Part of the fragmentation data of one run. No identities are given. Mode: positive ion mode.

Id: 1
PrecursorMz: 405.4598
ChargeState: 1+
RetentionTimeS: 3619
mass: [234.899, 241.086, 266.899, 278.242, 293.151, 303.273, 321.169, 331.183, 335.163, 335.314, 336.251, 336.961, 344.992, 359.211]
rel_int: [10, 17, 8, 6, 100, 13, 31, 15, 83, 10, 21, 12, 12, 20]

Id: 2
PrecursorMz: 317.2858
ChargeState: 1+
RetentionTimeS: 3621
mass: [248.960, 273.052]
rel_int: [100, 97]

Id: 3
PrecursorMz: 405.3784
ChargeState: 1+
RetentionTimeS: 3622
mass: [204.179, 246.961, 291.304, 293.097, 293.307, 321.112, 335.146, 335.312, 336.198, 359.052, 360.117, 361.128, 363.305, 387.323]
rel_int: [9, 16, 20, 96, 27, 27, 100, 34, 19, 24, 10, 20, 16, 30]

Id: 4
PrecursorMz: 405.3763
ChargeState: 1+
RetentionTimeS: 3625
mass: [236.117, 238.055, 268.898, 277.093, 293.099, 321.064, 321.309, 335.163, 335.396, 336.206, 359.117, 361.239, 386.294, 388.336]
rel_int: [14, 16, 19, 13, 100, 20, 32, 54, 13, 16, 34, 27, 13, 12]

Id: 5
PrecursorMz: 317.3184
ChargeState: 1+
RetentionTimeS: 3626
mass: [247.273, 260.179, 261.054, 303.023]
rel_int: [52, 100, 56, 15]

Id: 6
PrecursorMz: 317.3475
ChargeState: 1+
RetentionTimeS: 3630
mass: [256.148, 271.179, 299.273, 301.210]
rel_int: [100, 87, 84, 51]

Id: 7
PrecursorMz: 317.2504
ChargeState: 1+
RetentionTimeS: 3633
mass: [231.111, 255.086, 256.303, 271.023, 286.168]
rel_int: [5, 100, 28, 13, 3]

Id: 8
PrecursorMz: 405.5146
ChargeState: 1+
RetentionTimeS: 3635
mass: [215.117, 223.117, 268.889, 277.179, 293.158, 293.271, 321.088, 335.207, 337.780, 342.180, 359.234, 360.211, 373.054, 388.257]
rel_int: [14, 19, 15, 11, 70, 7, 9, 100, 8, 17, 22, 48, 10, 24]

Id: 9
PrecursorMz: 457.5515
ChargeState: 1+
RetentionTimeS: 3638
mass: [261.083, 262.055, 287.148, 313.170, 314.067, 343.246, 369.218, 370.259, 389.051, 389.299, 389.970, 397.259, 411.279, 421.402]
rel_int: [36, 14, 6, 100, 5, 5, 25, 5, 5, 6, 5, 6, 9, 5]

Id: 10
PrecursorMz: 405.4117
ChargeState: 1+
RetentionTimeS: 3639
mass: [268.989, 275.148, 277.155, 293.190, 303.180, 321.091, 329.400, 334.304, 335.190, 359.164, 360.293, 386.149, 387.340, 391.211]
rel_int: [23, 20, 23, 80, 10, 15, 19, 9, 100, 45, 11, 25, 13, 10]

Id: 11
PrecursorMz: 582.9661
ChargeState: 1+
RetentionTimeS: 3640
mass: [215.179, 255.179, 271.054, 389.207, 392.148, 446.915, 486.992, 496.350, 505.409, 525.368, 525.899, 535.424, 560.430, 581.371]
rel_int: [50, 49, 36, 55, 33, 75, 50, 47, 38, 45, 42, 33, 40, 100]

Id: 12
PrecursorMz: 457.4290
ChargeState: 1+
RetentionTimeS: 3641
mass: [261.109, 262.119, 281.868, 288.086, 313.130, 317.335, 320.211, 331.150, 369.195, 371.148, 374.117, 389.045, 411.203, 439.234]
rel_int: [41, 10, 5, 6, 100, 5, 5, 7, 57, 7, 6, 9, 16, 10]

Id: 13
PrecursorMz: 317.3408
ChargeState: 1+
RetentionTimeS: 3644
mass: [226.147]
rel_int: [100]

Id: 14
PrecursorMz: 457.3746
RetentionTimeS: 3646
mass: [261.080, 274.117, 313.142, 313.976, 318.992, 320.897, 327.061, 337.257, 343.232, 369.223, 370.167, 383.117, 389.048, 411.247]
rel_int: [55, 5, 100, 5, 5, 10, 6, 5, 9, 43, 16, 5, 12, 16]

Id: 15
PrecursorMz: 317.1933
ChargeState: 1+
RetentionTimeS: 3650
mass: [288.303]
rel_int: [100]

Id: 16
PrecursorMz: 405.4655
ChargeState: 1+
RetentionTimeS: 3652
mass: [223.022, 237.068, 269.015, 277.241, 293.161, 294.179, 318.304, 321.215, 335.258, 336.273, 337.163, 347.085, 361.084, 388.148]
rel_int: [7, 16, 28, 15, 100, 13, 9, 28, 76, 30, 23, 8, 7, 12]

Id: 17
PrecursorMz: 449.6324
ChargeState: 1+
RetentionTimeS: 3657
mass: [225.045, 337.216, 337.398, 338.215, 369.211, 388.055, 399.149, 411.242]
rel_int: [4, 100, 13, 32, 5, 9, 7, 4]

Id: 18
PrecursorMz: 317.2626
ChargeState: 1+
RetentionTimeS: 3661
mass: [203.085, 229.055, 256.179]
rel_int: [100, 77, 45]

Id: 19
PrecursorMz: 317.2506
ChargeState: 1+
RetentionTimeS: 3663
mass: [261.117, 286.211]
rel_int: [58, 100]

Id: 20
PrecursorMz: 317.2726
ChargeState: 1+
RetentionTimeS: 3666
mass: [205.179, 217.087, 259.242]
rel_int: [40, 100, 27]

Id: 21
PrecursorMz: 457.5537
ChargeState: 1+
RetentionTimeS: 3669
mass: [253.992, 261.062, 275.107, 313.158, 314.135, 320.836, 343.310, 369.194, 373.304, 388.946, 389.321, 399.256, 411.380, 419.164]
rel_int: [5, 64, 24, 100, 11, 8, 11, 61, 8, 12, 8, 7, 26, 7]

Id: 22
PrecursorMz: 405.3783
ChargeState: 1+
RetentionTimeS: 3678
mass: [234.992, 268.941, 291.211, 293.069, 293.269, 295.116, 321.146, 335.180, 345.054, 358.179, 359.125, 377.023, 385.211, 386.304]
rel_int: [18, 17, 10, 27, 13, 6, 28, 100, 14, 9, 51, 12, 13, 12]

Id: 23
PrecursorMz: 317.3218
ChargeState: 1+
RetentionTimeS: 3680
mass: [249.022]
rel_int: [100]

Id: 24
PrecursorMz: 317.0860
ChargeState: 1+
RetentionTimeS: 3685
mass: [230.958, 244.274, 248.054, 270.992, 287.116]
rel_int: [48, 100, 78, 76, 21]

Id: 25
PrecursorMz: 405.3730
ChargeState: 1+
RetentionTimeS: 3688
mass: [226.242, 275.149, 277.179, 293.189, 321.274, 334.131, 335.223, 336.162, 336.992, 346.273, 347.242, 358.368, 359.095, 387.090]
rel_int: [5, 9, 9, 42, 22, 27, 100, 38, 20, 11, 8, 8, 31, 10]

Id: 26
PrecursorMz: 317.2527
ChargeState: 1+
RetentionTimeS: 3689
mass: [217.054, 248.835, 249.129, 255.241, 271.238]
rel_int: [98, 100, 7, 61, 74]

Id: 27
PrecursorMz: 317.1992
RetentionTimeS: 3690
mass: [227.180, 249.023, 255.273, 256.115, 260.929, 271.211]
rel_int: [48, 31, 100, 18, 14, 78]

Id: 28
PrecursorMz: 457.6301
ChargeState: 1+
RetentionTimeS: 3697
mass: [217.105, 261.021, 262.026, 265.804, 313.159, 337.194, 343.159, 362.148, 369.212, 389.199, 397.294, 399.196, 402.242, 411.961]
rel_int: [6, 33, 8, 5, 100, 11, 13, 8, 23, 7, 5, 7, 7, 6]

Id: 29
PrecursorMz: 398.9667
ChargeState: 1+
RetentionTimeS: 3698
mass: [217.056, 240.069, 241.031, 250.109, 268.083, 269.100, 296.110, 297.107, 299.095, 309.342, 314.093, 369.149, 370.186, 380.270]
rel_int: [27, 36, 10, 8, 49, 24, 100, 10, 23, 9, 54, 11, 9, 13]

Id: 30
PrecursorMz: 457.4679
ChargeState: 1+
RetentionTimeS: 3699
mass: [261.056, 262.055, 274.931, 313.123, 313.380, 314.179, 337.298, 343.133, 369.237, 370.183, 389.106, 411.289, 420.138, 438.341]
rel_int: [47, 11, 7, 100, 9, 7, 13, 11, 40, 9, 21, 15, 8, 7]

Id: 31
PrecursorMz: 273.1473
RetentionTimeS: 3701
mass: [225.929, 254.148, 255.179]
rel_int: [100, 70, 86]

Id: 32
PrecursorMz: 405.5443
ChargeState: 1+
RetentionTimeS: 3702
mass: [269.025, 277.148, 293.148, 294.054, 306.148, 315.148, 321.207, 332.149, 335.215, 336.212, 359.162, 360.369, 363.305, 389.148]
rel_int: [10, 14, 84, 11, 22, 7, 16, 6, 100, 8, 21, 7, 24, 15]

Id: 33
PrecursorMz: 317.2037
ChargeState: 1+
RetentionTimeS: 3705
mass: [270.948, 273.055]
rel_int: [3, 100]

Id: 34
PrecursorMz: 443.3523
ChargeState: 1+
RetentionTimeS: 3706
mass: [248.003, 259.148, 261.110, 303.148, 330.867, 341.149, 364.273, 375.129, 376.236, 385.148, 401.273, 406.315, 415.205, 416.067]
rel_int: [9, 6, 100, 4, 4, 5, 4, 23, 5, 6, 5, 5, 4, 11]

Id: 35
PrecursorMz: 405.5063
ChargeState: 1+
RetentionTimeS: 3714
mass: [210.992, 251.086, 291.210, 293.131, 294.117, 295.211, 296.085, 335.179, 335.375, 337.126, 342.122, 359.137, 360.292, 386.330]
rel_int: [5, 7, 5, 100, 7, 7, 6, 40, 9, 11, 6, 23, 17, 8]

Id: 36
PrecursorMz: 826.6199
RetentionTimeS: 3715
mass: [739.839, 756.031, 769.158, 777.385, 792.763, 797.962, 803.180, 808.617, 808.857, 809.216, 812.195, 812.584, 813.053, 814.745]
rel_int: [34, 24, 33, 21, 31, 20, 52, 19, 20, 20, 100, 58, 36, 73]

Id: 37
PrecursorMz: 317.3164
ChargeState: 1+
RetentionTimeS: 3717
mass: [249.083, 249.898, 260.110, 280.960, 299.242]
rel_int: [39, 70, 10, 89, 100]

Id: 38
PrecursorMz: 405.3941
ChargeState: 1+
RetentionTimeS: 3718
mass: [268.868, 278.179, 280.179, 293.148, 294.162, 321.270, 323.273, 335.178, 335.374, 336.233, 342.336, 359.041, 360.231, 361.357]
rel_int: [8, 11, 6, 100, 41, 30, 5, 90, 16, 24, 18, 52, 8, 10]

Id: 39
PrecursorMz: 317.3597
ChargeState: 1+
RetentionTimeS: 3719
mass: [248.929, 271.032, 289.148]
rel_int: [24, 100, 40]

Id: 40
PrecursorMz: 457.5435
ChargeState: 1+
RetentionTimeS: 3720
mass: [248.109, 261.097, 291.148, 313.167, 314.196, 337.209, 343.265, 351.086, 369.180, 369.400, 373.098, 389.120, 411.086, 426.242]
rel_int: [5, 57, 5, 100, 7, 12, 11, 5, 50, 5, 5, 22, 5, 5]

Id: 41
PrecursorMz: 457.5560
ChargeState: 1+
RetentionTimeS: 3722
mass: [261.063, 281.805, 313.153, 321.916, 337.076, 337.262, 339.273, 343.270, 353.237, 359.213, 369.206, 370.318, 389.085, 411.309]
rel_int: [40, 7, 100, 6, 9, 8, 8, 31, 7, 7, 71, 8, 15, 25]

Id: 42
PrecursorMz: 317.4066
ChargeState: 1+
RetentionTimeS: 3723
mass: [249.147]
rel_int: [100]

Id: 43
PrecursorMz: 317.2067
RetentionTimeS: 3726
mass: [256.336, 260.053, 271.116, 275.179]
rel_int: [100, 25, 26, 31]

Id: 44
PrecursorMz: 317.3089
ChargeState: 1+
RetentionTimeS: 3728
mass: [245.179, 248.868, 257.020, 273.178]
rel_int: [100, 70, 60, 71]

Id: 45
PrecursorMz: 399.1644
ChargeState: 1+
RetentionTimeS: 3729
mass: [217.065, 222.976, 240.024, 240.993, 268.048, 269.018, 296.131, 299.060, 309.259, 313.148, 314.118, 315.099, 369.181, 380.371]
rel_int: [32, 18, 38, 16, 100, 23, 96, 24, 15, 13, 50, 15, 36, 26]

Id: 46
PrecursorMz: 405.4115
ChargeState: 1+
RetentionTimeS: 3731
mass: [213.117, 236.211, 251.179, 268.879, 277.278, 293.126, 294.072, 321.244, 335.214, 336.311, 341.305, 358.898, 360.242, 383.680]
rel_int: [12, 12, 10, 15, 14, 100, 13, 40, 93, 16, 9, 10, 15, 14]

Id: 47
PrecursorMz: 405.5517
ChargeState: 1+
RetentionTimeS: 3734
mass: [268.898, 277.149, 291.148, 292.942, 293.234, 294.023, 294.338, 304.898, 322.168, 327.273, 335.224, 336.179, 359.311, 360.307]
rel_int: [34, 16, 16, 17, 19, 19, 22, 33, 23, 35, 100, 28, 23, 28]

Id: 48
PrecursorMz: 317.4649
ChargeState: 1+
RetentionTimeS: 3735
mass: [216.055, 261.023]
rel_int: [40, 100]

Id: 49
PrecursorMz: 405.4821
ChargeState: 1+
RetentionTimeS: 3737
mass: [268.916, 277.168, 293.145, 294.140, 315.070, 319.086, 319.312, 321.207, 333.086, 335.170, 337.211, 345.273, 347.086, 377.273]
rel_int: [46, 32, 96, 19, 15, 10, 10, 24, 12, 100, 23, 7, 20, 6]

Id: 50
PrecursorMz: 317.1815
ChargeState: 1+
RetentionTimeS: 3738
mass: [217.128, 300.148]
rel_int: [100, 44]

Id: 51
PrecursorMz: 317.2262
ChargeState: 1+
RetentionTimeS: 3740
mass: [257.208]
rel_int: [100]

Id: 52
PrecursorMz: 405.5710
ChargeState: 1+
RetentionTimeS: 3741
mass: [217.054, 277.182, 291.117, 293.159, 294.092, 298.868, 321.215, 335.215, 336.172, 345.211, 359.144, 387.287, 388.223, 389.086]
rel_int: [7, 18, 10, 81, 11, 7, 34, 100, 12, 12, 17, 18, 7, 26]

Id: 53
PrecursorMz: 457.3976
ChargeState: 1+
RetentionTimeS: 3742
mass: [250.086, 261.078, 313.159, 343.238, 369.224, 372.077, 373.162, 389.060, 389.279, 389.974, 397.146, 397.400, 411.208, 413.180]
rel_int: [10, 48, 100, 37, 34, 14, 8, 27, 10, 8, 13, 13, 12, 9]

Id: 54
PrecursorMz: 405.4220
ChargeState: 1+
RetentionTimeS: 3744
mass: [200.086, 235.023, 268.742, 268.969, 276.148, 278.117, 293.126, 321.088, 335.206, 336.141, 359.189, 363.208, 375.211, 377.211]
rel_int: [7, 17, 8, 9, 6, 10, 100, 25, 42, 7, 10, 9, 7, 7]

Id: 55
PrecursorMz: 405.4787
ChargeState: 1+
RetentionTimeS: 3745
mass: [202.992, 215.023, 268.932, 277.147, 278.054, 293.133, 321.208, 331.085, 334.335, 335.201, 337.835, 345.117, 375.242, 387.273]
rel_int: [16, 12, 11, 5, 4, 100, 17, 6, 7, 99, 9, 10, 20, 12]

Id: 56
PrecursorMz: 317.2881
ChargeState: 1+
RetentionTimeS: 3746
mass: [224.117, 259.086, 275.148, 299.024]
rel_int: [100, 22, 65, 34]

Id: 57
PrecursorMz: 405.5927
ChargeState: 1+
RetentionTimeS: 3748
mass: [223.025, 289.211, 291.086, 293.116, 318.099, 320.085, 321.219, 335.242, 336.238, 337.097, 359.195, 371.273, 377.204, 389.086]
rel_int: [5, 4, 3, 100, 10, 5, 30, 42, 25, 13, 12, 10, 5, 6]

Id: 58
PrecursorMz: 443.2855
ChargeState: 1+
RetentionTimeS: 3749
mass: [261.055, 262.085, 275.073, 344.149, 358.171, 374.156, 375.064, 376.149, 382.273, 383.228, 385.244, 415.187, 424.318, 426.221]
rel_int: [100, 5, 5, 5, 5, 19, 29, 6, 7, 7, 5, 5, 5, 8]

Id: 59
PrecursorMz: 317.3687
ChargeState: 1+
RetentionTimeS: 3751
mass: [229.086, 245.114, 248.867, 256.148, 271.088, 271.227, 272.083]
rel_int: [47, 12, 59, 23, 100, 19, 11]

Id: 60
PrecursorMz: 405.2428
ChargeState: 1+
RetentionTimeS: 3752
mass: [266.177, 293.234, 294.023, 319.211, 321.156, 335.189, 336.254, 337.032, 344.201, 345.024, 363.234, 369.180, 387.303, 389.898]
rel_int: [12, 58, 13, 11, 31, 100, 16, 17, 12, 17, 12, 10, 15, 16]

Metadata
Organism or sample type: Salinispora
Mass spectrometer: amaZon X
Preparation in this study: Crude extracts of Salinispora cultures analysed by LC-MS/MS in positive mode on an amaZon X ion-trap instrument.
Study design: Crude extracts of Salinispora isolates recovered from Brazil were profiled by LC-MS/MS to explore their secondary metabolites. The runs are one extract per isolate, with no treatment comparison.
Method: positive mode, amaZon X ion trap
Material: crude extract of culture
Project: Salinispora species from Brazil
MassIVE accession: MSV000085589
